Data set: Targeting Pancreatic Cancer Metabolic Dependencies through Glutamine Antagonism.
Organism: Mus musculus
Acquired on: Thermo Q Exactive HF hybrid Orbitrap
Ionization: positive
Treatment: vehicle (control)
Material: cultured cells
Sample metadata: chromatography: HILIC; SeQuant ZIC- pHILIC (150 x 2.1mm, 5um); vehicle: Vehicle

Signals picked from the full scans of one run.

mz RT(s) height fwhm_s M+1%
288.2020 576 1.2e5 25 -
78.0493 576 9.7e4 5 -
121.0649 576 8.6e4 16 -
78.0523 576 6.2e4 5 -
78.0282 576 5.3e4 9 -
260.1961 576 5.1e4 22 -
240.0948 576 4.5e4 18 -
103.0545 576 4.0e4 13 -
121.9037 576 3.9e4 12 -
211.4235 576 3.6e4 25 -
212.0640 576 3.4e4 10 -
121.9333 577 1.8e5 9 -
121.9560 577 1.3e5 6 -
78.0264 577 1.2e5 5 -
139.1190 577 4.4e4 14 -
117.1024 577 4.4e4 17 -
118.0652 578 2.2e5 18 -
212.1495 578 1.6e5 17 -
100.0761 578 7.1e4 23 -
437.1313 578 6.5e4 18 -
137.0598 578 6.1e4 11 -
193.1332 578 4.7e4 30 -
111.0811 578 3.3e4 15 -
742.5704 578 3.2e4 23 -
130.1057 579 1.5e5 21 -
121.9092 579 9.4e4 10 -
177.0869 579 9.4e4 20 -
127.0729 579 3.7e4 20 -
146.1651 579 3.2e4 10 -
212.0401 580 1.6e5 6 -
229.0793 580 6.9e4 25 -
211.9827 580 6.3e4 27 -
162.0759 580 4.0e4 13 -
130.1867 582 2.3e5 13 -
121.9130 582 1.1e5 9 -
121.9568 582 9.1e4 18 -
160.1332 582 6.0e4 14 -
121.8898 582 4.1e4 19 -
287.0601 582 3.9e4 13 -
121.9781 582 3.6e4 24 -
96.0448 582 3.5e4 27 -
121.9356 583 1.4e5 12 -
78.0499 583 1.1e5 8 -
78.0270 583 8.8e4 14 -
237.1088 583 4.8e4 22 -
128.0708 583 4.0e4 15 -
228.0976 583 3.7e4 23 -
233.0627 583 3.5e4 19 -
279.0464 583 3.5e4 12 -
130.4832 583 3.4e4 17 -
248.1236 584 1.7e5 20 -
138.0549 584 1.5e5 17 -
402.1428 584 1.0e5 27 -
174.0331 584 4.6e4 19 -
144.0655 584 4.4e4 34 -
591.3070 584 4.2e4 13 -
100.1124 584 3.7e4 67 -
126.0549 584 3.4e4 36 -
243.1083 586 2.0e5 19 -
487.7494 586 5.8e4 8 -
455.1652 586 4.7e4 22 -
130.1439 586 4.6e4 11 -
121.9591 586 3.9e4 32 -
139.0501 586 3.8e4 86 -
189.0869 586 3.8e4 22 -
186.0761 587 1.2e5 28 -
132.1019 588 7.6e4 30 -
78.0378 588 7.4e4 13 -
207.0974 590 1.9e5 29 -
247.1284 590 7.5e4 21 -
78.0487 590 7.3e4 13 -
177.0870 590 6.6e4 10 -
150.0772 590 4.2e4 12 -
120.0658 590 4.0e4 13 -
384.1788 591 7.3e4 14 -
128.9537 592 2.0e5 40 -
130.1315 592 1.1e5 13 -
371.1120 592 5.3e4 18 -
178.0402 592 3.3e4 26 -
282.1189 593 2.2e5 23 -
241.1544 593 4.6e4 26 -
166.0528 593 4.0e4 6 -
212.0403 595 1.3e5 10 -
193.0947 595 5.9e4 56 -
212.0339 595 5.3e4 27 -
229.0798 595 4.4e4 14 -
166.9748 595 3.8e4 39 -
215.1747 595 3.6e4 14 -
277.0886 595 3.2e4 14 -
123.0554 596 2.3e5 9 -
274.1865 596 1.9e5 14 -
121.9323 596 8.3e4 9 -
487.7324 597 4.2e4 8 -
121.9664 597 4.2e4 8 -
88.0221 597 3.4e4 18 -
145.9854 599 1.2e5 63 -
407.1093 599 6.0e4 15 -
405.1981 599 4.5e4 70 -
106.0865 599 3.5e4 173 -
150.0775 599 3.1e4 19 -
136.0617 600 1.9e5 22 -
236.0807 600 3.8e4 63 -
130.9664 600 3.7e4 54 -
147.9837 601 4.2e4 10 -
121.9332 602 7.3e4 8 -
78.0370 602 4.6e4 11 -
748.6182 602 4.1e4 12 -
480.1264 602 3.3e4 8 -
269.0391 604 1.9e5 13 -
173.0209 604 3.7e4 10 -
176.0918 604 3.7e4 14 -
275.1418 604 3.1e4 17 -
212.1511 605 1.6e5 10 -
172.1159 605 9.1e4 95 -
210.0175 605 5.7e4 13 -
291.0207 605 5.3e4 11 -
204.0089 605 4.0e4 15 -
102.0553 606 6.3e4 15 -
121.9106 606 6.1e4 10 -
559.1562 606 4.9e4 14 -
332.0744 606 4.7e4 13 -
199.1805 606 4.4e4 54 -
377.1400 606 3.6e4 13 -
399.1219 606 3.2e4 11 -
172.0670 608 1.1e5 13 -
75.0270 608 6.3e4 11 -
212.0348 608 3.8e4 31 -
370.0510 608 3.6e4 18 -
74.0244 609 9.5e4 11 -
147.9836 609 5.9e4 80 -
162.0761 609 5.4e4 13 -
246.1807 610 8.7e4 15 -
617.2175 610 7.5e4 18 23
190.1075 610 4.6e4 46 -
109.0813 610 4.0e4 13 -
414.1891 610 3.3e4 14 -
322.1057 611 6.7e4 13 -
226.0793 611 6.3e4 24 -
151.0292 611 3.9e4 16 -
147.0763 613 1.2e5 16 -
90.0555 613 4.8e4 29 -
422.1043 613 4.5e4 16 -
169.0583 613 4.3e4 13 -
158.1540 613 3.8e4 17 -
98.9845 614 1.4e5 26 -
219.0973 614 7.0e4 14 -
121.9359 614 6.6e4 7 -
121.9132 614 6.0e4 12 -
384.1487 614 5.8e4 18 -
121.9566 614 5.6e4 13 -
244.9794 614 4.7e4 13 -
147.9837 614 4.4e4 11 -
222.0972 615 4.7e4 25 -
487.7454 615 3.8e4 12 -
434.0839 615 3.7e4 10 -
229.1913 615 3.3e4 16 -
278.9923 615 3.1e4 13 -
222.9975 617 1.9e5 12 -
88.0762 617 8.9e4 20 -
228.1957 617 6.6e4 83 -
256.0897 617 5.5e4 27 -
389.1029 617 4.5e4 19 -
121.9586 617 4.4e4 11 -
275.1343 618 2.0e5 16 11
234.1078 618 1.3e5 35 -
416.1543 618 5.2e4 15 -
252.0487 618 4.8e4 5 -
204.0980 619 1.7e5 20 -
185.0532 619 7.2e4 23 -
308.0447 621 3.2e4 19 -
163.0712 622 1.9e5 22 -
309.0412 622 1.3e5 18 -
349.1167 622 1.1e5 29 -
187.0712 622 6.2e4 20 -
78.0483 622 5.4e4 11 -
121.9557 622 5.4e4 7 -
186.0873 622 4.9e4 22 -
227.0496 622 4.4e4 12 -
213.0418 622 3.1e4 37 -
78.0264 623 5.6e4 17 -
221.0419 625 6.7e4 14 -
205.1208 625 3.4e4 14 -
149.0233 628 2.0e5 79 -
78.0261 628 5.7e4 23 -
78.0371 628 5.0e4 5 -
212.1495 629 1.6e5 5 -
233.0629 629 1.0e5 19 -
362.1005 629 1.0e5 11 19
292.0348 629 9.5e4 11 -
168.0766 629 6.4e4 14 -
283.1006 629 4.9e4 18 -
294.0319 629 3.4e4 12 -
130.0863 629 3.1e4 33 -
174.0872 629 3.1e4 25 -
230.1133 630 2.3e5 13 10
212.0384 630 2.0e5 10 -
165.0757 630 1.8e5 13 -
111.0442 630 1.2e5 16 -
147.0651 630 1.2e5 13 -
83.0497 630 1.1e5 16 -
88.0762 630 1.0e5 15 -
194.0480 630 8.0e4 16 -
263.0729 630 5.2e4 13 -
745.5905 630 4.5e4 28 -
200.1126 630 4.2e4 7 -
229.1179 630 4.0e4 25 -
314.0837 630 3.9e4 11 -
735.5707 630 3.8e4 17 -
375.1973 630 3.2e4 21 -
99.0445 630 3.2e4 20 -
129.0547 632 2.3e5 14 -
185.1648 632 1.5e5 30 -
239.1388 632 9.7e4 24 -
198.0550 632 9.2e4 14 -
69.0342 632 8.7e4 16 -
211.9830 632 6.5e4 32 -
85.0290 632 5.9e4 14 -
211.3647 632 5.8e4 25 -
251.0384 632 5.3e4 9 -
212.8289 632 5.1e4 25 -
193.1335 632 4.9e4 40 -
217.0817 632 3.9e4 17 -
190.0822 632 3.8e4 25 -
206.0482 632 3.2e4 12 -
168.0688 633 2.1e5 69 -
304.0856 633 1.6e5 9 -
287.0594 633 1.6e5 9 -
215.0629 633 1.0e5 11 -
212.2077 633 6.6e4 10 -
748.6107 633 5.9e4 10 -
148.0603 633 5.3e4 11 -
82.9455 633 5.0e4 24 -
201.0160 633 4.4e4 14 -
303.0894 633 3.9e4 11 -
338.1811 633 3.6e4 15 -
219.0974 633 3.5e4 11 -
286.0631 633 3.5e4 10 -
212.0629 633 3.3e4 11 -
212.1513 635 2.0e5 15 -
80.9485 635 1.5e5 27 -
380.1111 635 9.9e4 11 -
333.0853 635 7.9e4 11 -
78.0266 635 5.7e4 11 -
210.0975 635 4.3e4 15 -
177.0869 635 4.3e4 13 -
121.0285 635 4.2e4 15 -
866.7607 635 4.1e4 10 -
178.0710 635 3.7e4 14 -
290.1336 635 3.5e4 7 -
374.1898 635 3.2e4 14 -
212.0399 636 1.6e5 21 -
247.1283 636 7.0e4 21 -
114.0552 636 6.3e4 13 -
308.0902 636 4.5e4 15 -
323.1683 636 4.4e4 18 -
938.8254 636 4.3e4 11 -
223.0813 636 3.8e4 21 -
159.0763 636 3.5e4 22 -
391.9590 636 3.4e4 12 -
211.3676 636 3.3e4 17 -
260.1710 638 7.3e4 19 -
175.0713 638 4.6e4 15 -
313.9825 638 4.6e4 13 -
332.1459 639 5.6e4 13 -
250.0850 639 3.1e4 14 -
121.9317 640 1.1e5 20 -
212.2061 640 6.2e4 15 -
124.9996 642 1.3e5 8 -
78.0253 643 8.9e4 6 -
121.9107 644 1.3e5 7 -
121.9547 644 9.7e4 19 -
444.0549 646 2.3e5 11 -
336.0524 646 2.3e5 13 -
709.0704 646 2.1e5 13 -
342.0432 646 1.6e5 11 -
285.0455 646 1.3e5 9 -
391.0517 646 1.3e5 13 -
501.0523 646 1.0e5 11 -
163.1327 646 7.6e4 49 -
389.0543 646 7.0e4 11 -
450.0456 646 6.4e4 9 -
395.0459 646 6.4e4 13 -
252.1438 646 5.0e4 28 -
122.0813 646 4.5e4 12 -
428.1876 646 3.8e4 5 -
717.0585 647 2.1e5 10 -
448.0491 647 2.0e5 11 -
499.0550 647 1.7e5 10 -
442.0576 647 1.2e5 10 -
497.0582 647 1.1e5 9 -
78.0248 647 1.1e5 19 -
88.0761 647 9.3e4 7 -
121.8890 647 6.7e4 8 -
554.0555 647 6.2e4 10 -
552.0578 647 4.7e4 10 -
78.0375 648 2.2e5 6 -
177.0433 648 1.8e5 13 -
179.0403 648 1.7e5 14 -
719.0560 648 1.0e5 10 -
113.1073 648 8.2e4 28 -
790.6194 648 5.2e4 8 -
78.0389 650 2.3e5 8 -
518.0362 650 1.3e5 9 -
393.0486 650 1.2e5 13 -
78.0157 650 1.2e5 20 -
220.0927 650 1.2e5 13 -
240.0989 650 1.1e5 12 -
422.0490 650 1.0e5 5 -
78.0665 650 1.0e5 14 -
97.0288 650 8.5e4 13 -
262.6038 650 8.4e4 5 -
439.0630 652 2.0e5 12 -
258.1588 652 1.9e5 12 -
258.0600 652 1.9e5 14 -
344.0725 652 1.2e5 14 -
258.0461 652 1.0e5 15 -
78.0413 652 9.8e4 17 -
446.1581 652 9.8e4 8 -
78.0437 652 9.7e4 18 -
258.4098 652 9.5e4 5 -
258.0004 652 9.1e4 11 -
414.0632 652 8.2e4 9 -
258.2195 652 7.9e4 9 -
121.9264 652 6.6e4 9 -
239.1393 652 5.9e4 14 -
78.0197 652 5.6e4 20 -
113.0711 652 4.6e4 116 -
261.6044 653 2.3e5 11 -
121.9357 653 2.1e5 9 -
121.8895 653 1.8e5 13 -
121.9404 653 1.8e5 8 -
71.0735 653 1.6e5 12 -
166.0622 653 1.5e5 9 -
257.1337 653 1.4e5 16 -
78.0469 653 1.4e5 15 -
78.0418 653 1.3e5 15 -
78.0365 653 1.3e5 19 -
78.0523 653 1.3e5 13 -
78.0554 653 1.2e5 13 -
121.9417 653 1.2e5 17 -
103.0582 653 1.1e5 7 -
78.0292 653 1.0e5 19 -
71.0728 653 9.7e4 13 -
121.9633 653 9.0e4 7 -
166.0262 653 8.5e4 12 -
121.9083 653 8.0e4 30 -
78.0039 653 7.3e4 18 -
78.0832 653 6.0e4 19 -
87.2662 653 6.0e4 19 -
221.0182 655 2.3e5 11 -
132.1308 655 2.0e5 10 -
78.0427 655 1.7e5 11 -
305.0840 655 1.4e5 9 -
78.0444 655 1.3e5 17 -
132.4075 655 1.2e5 8 -
121.9501 655 1.1e5 17 -
257.4268 655 1.0e5 9 -
121.9062 655 9.6e4 20 -
78.0302 655 9.3e4 13 -
78.0350 655 8.9e4 15 -
72.0556 655 8.7e4 13 -
121.9664 655 8.7e4 18 -
124.0869 655 7.9e4 11 -
78.0212 655 7.8e4 15 -
93.7620 655 7.6e4 10 -
104.1263 655 7.5e4 9 -
78.0607 656 1.9e5 8 -
256.8483 656 1.8e5 6 -
121.9462 656 1.8e5 14 -
421.1307 656 1.7e5 9 -
258.0511 656 1.3e5 11 -
257.9471 656 1.3e5 15 -
258.1630 656 1.2e5 12 -
257.8162 656 1.2e5 14 -
182.1901 656 1.1e5 21 -
78.0143 656 1.0e5 8 -
78.0541 656 9.0e4 21 -
121.8678 656 8.8e4 18 -
77.9921 656 7.0e4 13 -
151.0613 656 5.6e4 23 -
121.9546 658 2.1e5 8 -
121.9318 658 1.9e5 14 -
78.0150 658 1.9e5 14 -
121.9104 658 1.8e5 10 -
78.0368 658 1.8e5 9 -
84.0449 658 1.7e5 14 -
487.9194 658 1.2e5 17 -
121.9451 658 1.2e5 20 -
78.0228 658 1.1e5 19 -
121.9036 658 7.7e4 18 -
78.0602 659 2.0e5 14 -
131.7190 659 2.0e5 12 -
376.1744 659 1.7e5 14 -
121.9435 659 1.5e5 15 -
213.1229 659 1.4e5 13 -
78.0465 659 1.3e5 22 -
115.0503 659 1.2e5 11 -
367.1632 659 1.2e5 10 -
78.0232 659 1.2e5 14 -
487.5664 659 1.1e5 18 -
